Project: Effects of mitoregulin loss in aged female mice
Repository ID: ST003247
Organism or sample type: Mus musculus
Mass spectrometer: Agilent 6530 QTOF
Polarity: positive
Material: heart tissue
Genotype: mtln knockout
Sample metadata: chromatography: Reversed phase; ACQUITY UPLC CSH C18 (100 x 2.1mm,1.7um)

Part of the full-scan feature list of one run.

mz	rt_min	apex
299.121	1.13	6.4e4
711.407	1.13	3.1e4
462.812	1.14	4.4e4
453.168	1.16	2.4e5
472.291	1.16	4.2e4
514.319	1.18	5.6e4
650.289	1.18	3.1e4
619.284	1.19	5.4e4
652.297	1.19	2.9e4
867.374	1.21	3.4e5
503.323	1.21	3.0e5
432.240	1.24	7.0e6
415.214	1.24	6.1e6
846.446	1.24	2.2e6
119.086	1.24	1.3e5
281.139	1.24	8.6e4
295.118	1.24	5.5e4
397.202	1.24	5.5e4
502.318	1.25	7.6e5
516.334	1.25	3.4e5
488.301	1.25	7.8e4
851.401	1.26	2.2e5
498.806	1.26	1.4e5
996.603	1.26	1.2e5
460.271	1.35	8.6e4
375.768	1.35	3.2e4
724.969	1.39	1.6e5
393.757	1.39	1.1e5
786.505	1.39	1.0e5
394.757	1.39	4.5e4
483.649	1.40	1.2e5
370.296	1.44	6.7e4
437.194	1.48	1.1e5
604.402	1.50	3.0e4
334.178	1.53	6.7e4
396.311	1.56	7.9e4
567.365	1.59	1.4e5
640.395	1.70	2.1e5
427.267	1.70	4.9e4
437.374	1.72	7.5e4
372.312	1.74	1.4e5
433.179	1.74	5.5e4
450.205	1.74	5.0e4
540.363	1.77	4.2e4
850.545	1.80	2.4e5
425.777	1.80	1.3e5
540.031	1.89	3.0e4
617.358	1.90	1.0e5
535.346	1.91	1.1e5
398.327	1.95	1.3e5
520.339	2.01	7.7e4
578.376	2.03	4.8e4
578.041	2.08	4.4e4
424.343	2.15	4.3e5
609.340	2.36	5.0e4
604.386	2.37	2.5e5
496.342	2.40	6.0e5
518.322	2.41	4.2e4
522.339	2.43	2.9e4
781.984	2.44	7.0e4
521.659	2.44	4.8e4
400.343	2.54	5.9e5
567.365	2.54	4.5e4
564.296	2.55	4.0e4
529.401	2.60	1.5e5
522.353	2.61	3.6e4
450.772	2.62	4.2e4
900.536	2.62	4.0e4
426.359	2.75	5.5e5
574.321	2.75	9.4e4
676.935	2.75	4.0e4
412.379	2.79	2.9e4
336.326	3.05	3.3e4
439.304	3.09	1.4e5
417.321	3.09	6.9e4
399.311	3.09	6.1e4
434.348	3.09	3.2e4
352.321	3.19	7.4e4
374.303	3.19	3.6e4
548.302	3.37	2.5e5
531.276	3.37	2.0e5
618.381	3.37	1.7e5
632.395	3.37	7.1e4
524.373	3.50	9.6e5
546.354	3.50	1.1e5
380.277	3.56	3.9e4
200.164	3.56	3.8e4
428.374	3.58	2.5e5
592.362	3.59	4.4e4
481.315	3.64	2.4e5
476.359	3.65	1.6e5
459.333	3.65	7.7e4
441.322	3.65	7.5e4
654.335	3.69	5.3e5
724.412	3.69	1.2e5
738.428	3.69	1.0e5
659.289	3.69	6.0e4
637.307	3.69	3.4e4
365.266	3.75	2.9e4
453.319	3.79	1.4e5
448.363	3.79	3.6e4
354.336	3.82	8.4e4
282.279	3.82	3.1e4
376.319	3.84	5.7e4
440.412	3.90	1.8e6
509.346	3.96	3.5e4
228.196	4.03	8.9e5
408.310	4.03	4.3e5
473.433	4.03	4.1e5
771.649	4.03	3.8e5
487.448	4.03	2.2e5
226.180	4.03	1.7e5
793.630	4.03	1.4e5
244.191	4.03	8.2e4
270.243	4.03	5.2e4
424.282	4.03	5.1e4
227.205	4.03	4.5e4
211.169	4.03	3.7e4
431.384	4.03	3.2e4
459.416	4.03	2.9e4
682.365	4.09	3.9e5
752.443	4.09	8.6e4
766.458	4.09	7.0e4
484.436	4.10	7.2e4
486.448	4.11	3.2e4
485.434	4.14	3.0e4
228.195	4.16	7.4e5
771.647	4.16	5.6e5
473.431	4.16	4.2e5
244.190	4.16	3.0e5
487.447	4.16	2.3e5
226.179	4.16	1.9e5
793.628	4.16	1.8e5
431.383	4.16	3.2e4
221.174	4.16	3.1e4
211.169	4.16	3.0e4
459.415	4.16	3.0e4
250.178	4.16	3.0e4
733.951	4.17	3.1e4
227.189	4.17	3.0e4
399.310	4.17	2.9e4
512.396	4.24	3.6e4
421.293	4.28	3.6e4
399.311	4.28	3.1e4
357.337	4.45	2.0e5
279.305	4.45	1.5e5
297.316	4.45	6.4e4
339.326	4.45	6.2e4
332.293	4.45	3.4e4
310.311	4.46	4.4e5
619.615	4.46	1.8e5
379.319	4.46	1.1e5
436.341	4.56	3.1e4
355.285	4.58	3.3e4
336.327	4.60	1.7e5
716.403	4.68	2.6e5
786.481	4.68	9.9e4
800.495	4.68	3.6e4
357.301	4.69	4.5e4
379.283	4.69	3.8e4
391.285	4.72	1.1e5
413.267	4.73	6.5e4
478.390	4.73	3.6e4
468.443	4.75	1.2e6
371.317	4.78	4.9e4
393.299	4.78	3.5e4
723.590	4.86	1.3e5
362.299	4.86	8.8e4
756.505	4.91	4.9e4
708.416	4.91	3.5e4
722.431	4.92	4.0e4
584.454	4.99	1.3e5
512.468	4.99	5.4e4
407.350	5.00	3.4e4
350.342	5.04	2.3e5
723.589	5.06	2.1e5
362.298	5.06	9.1e4
540.428	5.08	1.9e6
312.326	5.12	3.7e4
649.661	5.13	5.4e4
675.679	5.17	4.9e6
338.343	5.17	4.7e6
355.368	5.17	3.0e4
360.324	5.18	1.0e5
697.659	5.18	8.1e4
344.350	5.18	5.4e4
681.685	5.18	4.9e4
503.889	5.52	7.3e4
116.144	5.64	3.4e5
102.128	5.67	1.5e6
751.621	5.71	8.3e4
828.555	5.71	7.6e4
376.315	5.71	5.8e4
503.889	5.74	8.0e4
823.605	5.78	1.5e5
412.307	5.78	5.6e4
670.470	5.80	2.5e5
740.548	5.80	1.2e5
754.562	5.80	4.3e4
103.131	5.82	1.2e5
554.443	5.82	8.6e4
878.571	5.88	9.6e4
130.159	5.88	3.9e4
696.485	5.89	1.7e5
766.563	5.89	8.8e4
612.485	5.89	7.8e4
780.576	5.89	3.4e4
422.400	5.90	3.5e4
778.541	5.95	1.4e5
340.358	5.99	3.3e4
751.621	6.00	1.2e5
366.374	6.00	7.9e4
376.314	6.00	5.8e4
701.560	6.01	2.9e4
780.555	6.02	7.0e4
568.459	6.03	1.3e6
854.571	6.07	9.4e4
804.557	6.09	4.9e5
826.537	6.09	6.8e4
864.590	6.13	3.0e4
880.585	6.14	4.4e4
852.554	6.20	2.1e5
830.573	6.22	9.4e6
830.797	6.22	6.0e5
1660.134	6.22	3.2e5
832.936	6.22	3.6e4
762.510	6.25	1.0e5
730.538	6.27	6.9e4
689.559	6.28	5.6e4
858.484	6.33	1.9e5
928.562	6.34	1.1e5
942.577	6.34	4.3e4
792.557	6.35	3.9e5
553.897	6.35	4.2e4
814.538	6.35	4.1e4
645.478	6.35	3.2e4
517.904	6.40	3.8e4
756.556	6.41	3.2e5
788.527	6.42	9.4e5
780.557	6.42	5.7e5
790.560	6.42	1.9e5
856.587	6.42	1.3e5
810.511	6.42	4.8e4
1576.039	6.42	3.1e4
806.573	6.44	1.4e6
828.553	6.46	5.1e4
832.587	6.47	3.7e5
818.572	6.49	2.3e5
764.552	6.51	5.0e4
782.573	6.55	1.5e6
814.575	6.55	1.3e5
804.553	6.57	1.3e5
698.500	6.60	1.9e5
768.574	6.60	1.2e5
816.588	6.66	5.5e4
725.558	6.67	6.3e4
744.555	6.67	5.6e4
794.570	6.67	4.4e4
517.904	6.67	3.6e4
828.553	6.68	1.2e5
776.546	6.68	3.5e4
703.578	6.70	1.6e6
759.588	6.70	4.5e4
1509.140	6.71	9.3e4
806.574	6.75	2.3e7
1612.136	6.75	2.1e6
806.788	6.75	1.6e6
808.802	6.75	2.2e5
808.941	6.75	9.2e4
772.530	6.80	2.0e5
1578.090	6.80	3.6e4
706.540	6.81	1.4e5
1638.147	6.85	3.9e5
738.648	6.85	2.1e5
832.587	6.86	4.6e6
828.552	6.86	1.8e5
1664.157	6.86	7.0e4
729.591	6.89	1.6e5
854.567	6.89	9.4e4
770.569	6.89	3.0e4
102.128	6.90	8.1e5
836.548	6.90	3.4e5
116.144	6.90	1.9e5
118.123	6.90	3.3e4
732.556	6.92	5.9e5
369.352	6.92	4.9e4
604.371	6.93	1.3e5
587.344	6.93	7.6e4
1588.132	6.93	7.0e4
427.252	6.93	6.7e4
1570.084	6.93	4.3e4
804.557	6.93	4.3e4
904.593	6.94	2.4e5
887.566	6.94	4.3e4
858.602	6.96	1.1e5
786.569	6.97	4.8e4
766.745	6.97	2.9e4
782.573	6.98	1.0e7
764.526	6.98	4.9e6
782.788	6.98	6.4e5
1528.043	6.98	3.4e5
1546.090	6.98	3.1e5
1564.137	6.98	2.8e5
784.927	6.98	3.3e4
1590.153	7.02	1.7e5
1572.111	7.03	1.4e5
1616.165	7.03	5.6e4
808.588	7.04	5.0e6
808.807	7.04	2.9e5
705.591	7.04	1.4e5
1554.063	7.04	1.2e5
1598.134	7.06	1.2e5
1580.100	7.07	1.9e5
1567.151	7.09	7.5e4
1540.115	7.09	6.0e4
790.567	7.10	5.7e6
766.558	7.10	4.1e5
749.533	7.10	7.3e4
577.519	7.10	5.6e4
1539.078	7.10	2.9e4
1548.126	7.11	3.3e5
758.572	7.12	8.9e6
758.785	7.12	5.4e5
1516.133	7.12	2.3e5
812.550	7.13	4.5e4
780.554	7.15	4.7e4
1542.145	7.17	6.0e4
586.438	7.17	5.9e4
673.543	7.17	3.7e4
1578.153	7.17	2.9e4
717.591	7.18	6.5e4
1575.147	7.18	5.0e4
687.559	7.18	3.8e4
820.589	7.19	1.2e6
784.588	7.21	3.2e6
816.592	7.21	7.7e5
740.525	7.21	3.1e5
1576.158	7.23	3.4e4
720.556	7.24	1.4e5
846.602	7.24	4.7e4
792.593	7.25	2.5e6
814.573	7.25	4.4e4
775.589	7.30	3.1e4
753.617	7.32	2.5e6
808.589	7.32	1.3e6
818.609	7.32	4.5e5
752.608	7.34	1.6e5
766.573	7.35	9.1e5
716.526	7.35	1.4e5
1501.135	7.35	5.9e4
1514.078	7.35	3.5e4
1556.105	7.35	2.9e4
748.531	7.37	3.8e6
1496.053	7.37	2.7e5
746.571	7.37	1.0e5
770.515	7.38	4.2e4
778.541	7.42	2.6e5
796.587	7.43	4.6e5
1522.067	7.43	8.3e4
811.604	7.44	1.1e5
774.547	7.45	1.8e6
1548.082	7.45	6.8e4
822.602	7.47	1.2e5
742.574	7.50	3.4e5
768.591	7.50	3.0e5
102.128	7.51	1.1e6
116.143	7.51	2.7e5
118.122	7.51	4.7e4
130.158	7.51	3.3e4
794.608	7.52	5.1e5
772.587	7.52	2.4e5
804.589	7.52	1.2e5
1194.819	7.52	1.1e5
766.551	7.54	1.4e5
856.585	7.55	1.0e5
1608.143	7.55	3.6e4
834.605	7.61	2.1e7
1668.197	7.61	1.6e6
836.835	7.61	2.2e5
836.978	7.61	9.1e4
1558.119	7.62	3.2e4
724.530	7.63	1.6e5
731.610	7.64	5.0e5
744.590	7.66	7.3e4
860.619	7.67	1.3e5
1584.136	7.67	3.6e4
1568.167	7.68	3.2e5
750.547	7.68	2.9e5
734.573	7.69	4.5e6
1468.132	7.69	5.0e4
770.606	7.71	3.3e4
1594.181	7.73	1.8e5
1494.149	7.74	1.0e5
776.560	7.74	7.0e4
102.128	7.76	5.5e5
1520.165	7.76	2.6e5
116.144	7.76	1.3e5
782.570	7.76	8.9e4
760.588	7.77	9.1e6
760.804	7.77	5.3e5
